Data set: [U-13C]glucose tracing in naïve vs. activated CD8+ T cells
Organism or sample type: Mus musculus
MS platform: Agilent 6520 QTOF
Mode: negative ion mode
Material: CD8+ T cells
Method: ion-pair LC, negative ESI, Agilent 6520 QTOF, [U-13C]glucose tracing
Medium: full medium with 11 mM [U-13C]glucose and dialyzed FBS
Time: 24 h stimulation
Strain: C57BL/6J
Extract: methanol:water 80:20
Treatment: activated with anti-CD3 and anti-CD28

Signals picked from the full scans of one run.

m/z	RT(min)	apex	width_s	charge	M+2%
134.865	7.47	1.5e3	17	-	-
482.072	7.47	1.4e3	2	-	-
132.867	7.47	1.3e3	17	-	-
351.057	7.47	1.2e3	5	-	-
354.063	7.47	4.4e3	6	-	-
133.031	7.47	3.1e3	4	-	-
194.029	7.48	4.8e3	6	-	-
347.040	7.48	2.1e3	6	-	-
146.046	7.48	3.0e3	4	-	-
148.052	7.48	1.5e3	4	-	-
421.054	7.48	1.4e3	6	-	-
310.088	7.48	1.4e3	3	-	-
341.106	7.48	1.3e3	3	-	-
221.052	7.48	4.3e3	3	-	-
136.043	7.48	2.7e3	4	-	-
192.022	7.48	2.1e3	5	-	-
223.049	7.48	1.5e3	3	-	-
341.110	7.48	1.4e3	2	-	-
299.009	7.48	1.4e3	3	-	-
318.061	7.49	3.7e3	4	-	-
366.109	7.49	1.8e3	3	-	-
333.123	7.49	1.7e3	3	-	-
591.248	7.49	1.5e3	3	-	-
219.037	7.49	1.4e3	5	-	-
309.086	7.49	1.3e3	4	-	-
241.038	7.49	1.2e3	4	-	-
319.064	7.49	2.1e3	4	-	-
355.066	7.49	1.9e3	8	-	-
326.095	7.49	1.4e3	3	1	-
283.048	7.49	1.4e3	3	-	-
187.996	7.49	1.3e3	3	-	-
295.050	7.49	1.3e3	4	-	-
494.168	7.50	4.3e3	3	-	-
335.129	7.50	3.7e3	4	-	-
197.039	7.50	2.7e3	5	-	-
288.084	7.50	2.4e3	7	-	-
279.054	7.50	1.8e3	4	-	-
486.079	7.50	1.2e3	4	-	-
324.084	7.50	2.4e3	5	-	-
282.039	7.50	1.7e3	5	-	-
399.155	7.50	1.7e3	6	-	-
303.012	7.50	4.1e3	5	1	-
142.017	7.50	2.5e3	4	-	-
400.990	7.50	2.1e3	5	-	-
443.039	7.50	1.5e3	3	-	-
207.999	7.51	4.9e3	8	1	-
219.978	7.51	2.1e3	4	-	-
982.991	7.51	1.6e3	23	-	-
444.032	7.51	1.7e3	4	-	-
443.045	7.52	1.5e3	5	-	-
197.970	7.54	1.6e3	6	-	-
378.027	7.54	1.4e3	5	-	-
279.057	7.54	1.3e3	4	-	-
194.944	7.54	2.0e3	20	-	-
386.055	7.54	1.2e3	1	-	-
176.935	7.55	1.5e3	14	-	-
324.077	7.55	1.5e3	2	-	-
98.959	7.55	1.8e3	28	-	-
388.129	7.56	1.2e3	3	-	-
356.068	7.58	1.3e3	5	-	-
315.142	7.59	1.2e3	3	-	-
114.994	7.60	1.2e3	2	-	-
467.141	7.62	1.3e3	6	-	-
236.045	7.62	1.2e3	3	-	-
399.154	7.64	3.3e3	3	-	-
307.073	7.64	1.9e3	2	-	-
229.084	7.64	1.5e3	5	-	-
591.247	7.64	1.4e3	3	-	-
450.115	7.64	1.2e3	5	-	-
353.147	7.65	2.7e3	5	-	-
391.123	7.65	2.3e3	6	-	-
164.953	7.65	3.5e3	18	-	-
236.042	7.65	1.2e3	3	-	-
300.048	7.66	1.6e3	5	-	-
216.920	7.67	2.0e3	19	-	-
307.111	7.69	3.2e3	2	-	-
313.134	7.69	1.5e3	3	-	-
315.141	7.70	1.8e3	3	-	-
405.085	7.70	1.3e3	2	-	-
472.030	7.71	1.3e3	5	-	-
451.048	7.72	2.0e3	4	-	-
419.059	7.72	2.9e3	4	-	-
471.027	7.72	2.4e3	5	-	-
703.151	7.72	1.8e3	3	-	-
704.155	7.72	1.8e3	3	1	52
350.069	7.72	2.9e3	4	-	-
420.063	7.72	1.6e3	5	-	-
452.049	7.72	1.2e3	3	-	-
450.048	7.73	3.3e3	4	-	-
234.028	7.73	1.4e3	7	-	-
384.997	7.76	1.2e3	7	-	-
261.048	7.78	2.5e3	3	-	-
226.979	7.78	2.0e3	22	-	-
294.954	7.78	1.5e3	3	-	-
258.037	7.79	2.9e3	4	-	-
343.090	7.79	2.7e3	4	1	-
363.017	7.79	1.3e3	2	-	-
264.044	7.80	1.5e3	6	-	-
333.030	7.80	1.2e3	7	-	-
363.021	7.81	1.4e3	5	-	-
